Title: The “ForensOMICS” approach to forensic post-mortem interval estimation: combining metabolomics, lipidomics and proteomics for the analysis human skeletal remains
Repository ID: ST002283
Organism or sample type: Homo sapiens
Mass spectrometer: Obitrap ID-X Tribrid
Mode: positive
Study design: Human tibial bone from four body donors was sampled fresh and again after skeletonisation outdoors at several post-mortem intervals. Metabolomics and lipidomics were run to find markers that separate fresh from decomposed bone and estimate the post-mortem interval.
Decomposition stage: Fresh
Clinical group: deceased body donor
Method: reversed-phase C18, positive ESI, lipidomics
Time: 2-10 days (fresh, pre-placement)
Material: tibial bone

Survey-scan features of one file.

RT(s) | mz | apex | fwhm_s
226 | 407.3147 | 2.8e5 | 2
227 | 358.3093 | 8.7e5 | 3
227 | 408.3254 | 8.0e5 | 3
227 | 442.3249 | 6.2e5 | 7
227 | 733.5485 | 5.6e5 | 6
227 | 365.3043 | 4.8e5 | 3
227 | 752.4898 | 4.4e5 | 3
227 | 774.5039 | 4.3e5 | 3
227 | 642.9269 | 4.1e5 | 4
227 | 620.4111 | 4.0e5 | 3
227 | 589.4450 | 3.7e5 | 10
227 | 686.9532 | 3.5e5 | 3
227 | 672.4347 | 3.2e5 | 4
227 | 694.4473 | 3.1e5 | 6
229 | 371.3173 | 1.5e6 | 6
229 | 730.5962 | 3.2e5 | 6
230 | 393.2994 | 9.6e5 | 5
230 | 418.3464 | 7.5e5 | 6
230 | 416.3752 | 5.2e5 | 5
231 | 494.3623 | 6.5e5 | 4
231 | 657.4841 | 5.6e5 | 5
231 | 526.1916 | 3.6e5 | 5
231 | 469.1423 | 3.5e5 | 6
231 | 590.4540 | 3.3e5 | 5
231 | 520.3777 | 3.2e5 | 2
231 | 382.3697 | 3.0e5 | 6
232 | 603.4674 | 1.0e6 | 3
232 | 367.2172 | 8.9e5 | 5
232 | 362.2380 | 5.3e5 | 3
232 | 367.3376 | 4.6e5 | 8
232 | 551.3934 | 3.5e5 | 6
232 | 389.1993 | 2.8e5 | 6
233 | 433.3903 | 9.8e5 | 7
233 | 451.1696 | 9.6e5 | 5
233 | 450.4170 | 8.0e5 | 8
233 | 687.4200 | 7.4e5 | 3
233 | 396.2337 | 6.2e5 | 6
233 | 424.3285 | 2.8e5 | 2
234 | 401.3430 | 5.4e5 | 5
235 | 408.2812 | 6.8e5 | 6
236 | 423.3252 | 7.1e5 | 7
236 | 823.6590 | 6.1e5 | 3
236 | 427.2837 | 5.6e5 | 3
236 | 614.4494 | 5.1e5 | 7
236 | 434.2570 | 4.8e5 | 3
236 | 485.3615 | 4.4e5 | 7
236 | 355.2833 | 4.2e5 | 3
236 | 495.2721 | 3.6e5 | 3
236 | 750.0127 | 3.4e5 | 4
236 | 612.4349 | 3.3e5 | 4
236 | 705.9864 | 3.2e5 | 5
236 | 414.3360 | 2.9e5 | 2
236 | 844.5884 | 2.9e5 | 10
236 | 617.4761 | 1.6e6 | 5
236 | 455.3724 | 1.5e6 | 6
236 | 443.3362 | 1.4e6 | 5
236 | 673.5007 | 1.3e6 | 5
236 | 399.3097 | 1.3e6 | 4
236 | 358.3093 | 1.0e6 | 2
236 | 557.4463 | 1.0e6 | 3
236 | 857.6005 | 9.7e5 | 12
236 | 513.4176 | 9.6e5 | 11
236 | 689.5237 | 9.2e5 | 6
236 | 672.4911 | 9.2e5 | 15
236 | 441.2990 | 9.0e5 | 6
236 | 716.5171 | 8.2e5 | 7
236 | 1080.7993 | 8.1e5 | 5
236 | 901.6272 | 7.8e5 | 5
236 | 661.4667 | 7.7e5 | 3
236 | 880.1154 | 7.6e5 | 5
236 | 821.5715 | 7.3e5 | 15
236 | 992.7468 | 7.2e5 | 10
236 | 531.3882 | 7.1e5 | 10
236 | 948.7209 | 7.0e5 | 5
236 | 639.4591 | 6.7e5 | 4
236 | 1168.8517 | 6.7e5 | 6
236 | 1124.8257 | 6.5e5 | 6
236 | 1036.7727 | 6.5e5 | 7
236 | 473.3464 | 6.4e5 | 5
236 | 715.5137 | 6.2e5 | 6
236 | 446.2369 | 6.1e5 | 3
236 | 1008.7424 | 6.1e5 | 5
236 | 457.3153 | 5.9e5 | 4
236 | 385.2943 | 5.8e5 | 4
236 | 478.4482 | 5.7e5 | 8
236 | 1052.7681 | 5.6e5 | 3
236 | 413.2891 | 5.5e5 | 4
236 | 1096.7946 | 5.4e5 | 6
236 | 687.4816 | 5.0e5 | 5
236 | 675.5169 | 4.9e5 | 5
236 | 658.4765 | 4.9e5 | 7
236 | 923.6380 | 4.7e5 | 3
236 | 591.4607 | 4.7e5 | 5
236 | 760.5431 | 4.7e5 | 5
236 | 501.3572 | 4.7e5 | 3
236 | 728.0002 | 4.5e5 | 3
236 | 800.5625 | 4.5e5 | 6
236 | 708.9665 | 4.5e5 | 5
236 | 964.7157 | 4.5e5 | 11
236 | 490.4270 | 4.4e5 | 5
236 | 866.0994 | 4.4e5 | 8
236 | 448.2342 | 4.3e5 | 3
236 | 1140.8206 | 4.3e5 | 5
236 | 1184.8470 | 4.2e5 | 5
236 | 457.3516 | 4.2e5 | 3
236 | 669.4723 | 4.2e5 | 6
236 | 731.5440 | 3.8e5 | 3
236 | 647.4872 | 3.8e5 | 3
236 | 739.5385 | 3.8e5 | 3
236 | 835.6217 | 3.6e5 | 4
236 | 697.5019 | 3.6e5 | 4
236 | 613.4434 | 3.6e5 | 9
236 | 683.9740 | 3.6e5 | 5
236 | 680.4806 | 3.5e5 | 3
236 | 887.6115 | 3.5e5 | 8
236 | 946.1547 | 3.4e5 | 4
236 | 864.6269 | 3.4e5 | 3
236 | 487.3255 | 3.2e5 | 4
236 | 369.2628 | 3.2e5 | 6
236 | 847.6292 | 3.1e5 | 3
236 | 848.6335 | 3.1e5 | 5
236 | 643.4556 | 3.0e5 | 4
236 | 686.5060 | 3.0e5 | 5
236 | 910.1259 | 3.0e5 | 4
236 | 695.4856 | 2.8e5 | 5
236 | 545.3674 | 2.8e5 | 6
236 | 713.9827 | 2.8e5 | 3
236 | 713.4977 | 2.8e5 | 4
236 | 921.6919 | 2.8e5 | 6
238 | 487.3624 | 9.6e5 | 6
239 | 518.3769 | 6.1e5 | 5
239 | 575.4142 | 5.2e5 | 9
239 | 473.3195 | 4.4e5 | 5
239 | 517.3725 | 4.3e5 | 8
239 | 441.3566 | 4.1e5 | 8
239 | 656.5100 | 3.2e5 | 5
239 | 514.4196 | 2.9e5 | 8
239 | 612.5210 | 2.9e5 | 5
240 | 489.3148 | 4.2e5 | 6
242 | 491.4316 | 2.8e5 | 10
242 | 534.3720 | 1.0e6 | 5
242 | 710.5582 | 6.5e5 | 4
242 | 858.6036 | 5.3e5 | 4
242 | 430.4270 | 4.6e5 | 4
242 | 696.5785 | 3.5e5 | 7
242 | 539.3855 | 2.8e5 | 4
243 | 536.4899 | 4.1e5 | 5
243 | 429.3741 | 2.9e5 | 6
247 | 463.3799 | 1.2e6 | 9
247 | 508.4373 | 9.1e5 | 8
249 | 510.4380 | 9.8e5 | 15
249 | 628.5008 | 7.0e5 | 27
249 | 1168.8522 | 5.2e5 | 15
249 | 554.4640 | 5.1e5 | 15
249 | 1052.7679 | 4.6e5 | 12
249 | 708.5144 | 4.3e5 | 2
249 | 876.6629 | 4.3e5 | 26
249 | 1140.8213 | 4.2e5 | 12
249 | 1008.7417 | 3.9e5 | 5
249 | 1096.7941 | 3.9e5 | 5
249 | 771.0530 | 3.3e5 | 7
249 | 744.5845 | 2.9e5 | 13
249 | 579.4277 | 1.5e6 | 27
249 | 571.9319 | 1.3e6 | 15
249 | 835.5870 | 1.1e6 | 7
249 | 496.4224 | 1.1e6 | 27
249 | 452.3963 | 1.1e6 | 15
249 | 422.3857 | 1.1e6 | 15
249 | 799.5590 | 9.2e5 | 15
249 | 601.4725 | 7.9e5 | 15
249 | 821.5716 | 7.6e5 | 13
249 | 557.9162 | 7.1e5 | 23
249 | 1036.7734 | 6.9e5 | 15
249 | 624.4574 | 5.6e5 | 15
249 | 683.0006 | 5.5e5 | 6
249 | 843.5848 | 5.0e5 | 14
249 | 396.3487 | 4.8e5 | 4
249 | 607.0966 | 4.6e5 | 6
249 | 920.6892 | 4.6e5 | 15
249 | 717.5223 | 4.3e5 | 8
249 | 563.7389 | 3.8e5 | 5
249 | 524.3762 | 3.8e5 | 14
249 | 880.6164 | 3.6e5 | 3
249 | 866.0992 | 3.4e5 | 9
249 | 598.4539 | 3.3e5 | 4
249 | 638.9743 | 3.3e5 | 6
249 | 572.4636 | 2.7e5 | 8
250 | 566.5003 | 1.7e6 | 8
250 | 549.4173 | 1.7e6 | 29
250 | 814.0763 | 1.6e6 | 12
250 | 660.4863 | 1.4e6 | 15
250 | 638.4730 | 1.2e6 | 13
250 | 778.0475 | 1.2e6 | 12
250 | 378.3596 | 1.1e6 | 15
250 | 466.4118 | 1.1e6 | 15
250 | 408.3700 | 1.1e6 | 13
250 | 616.4599 | 1.0e6 | 12
250 | 513.3885 | 8.9e5 | 26
250 | 491.3757 | 8.2e5 | 8
250 | 712.5099 | 7.9e5 | 13
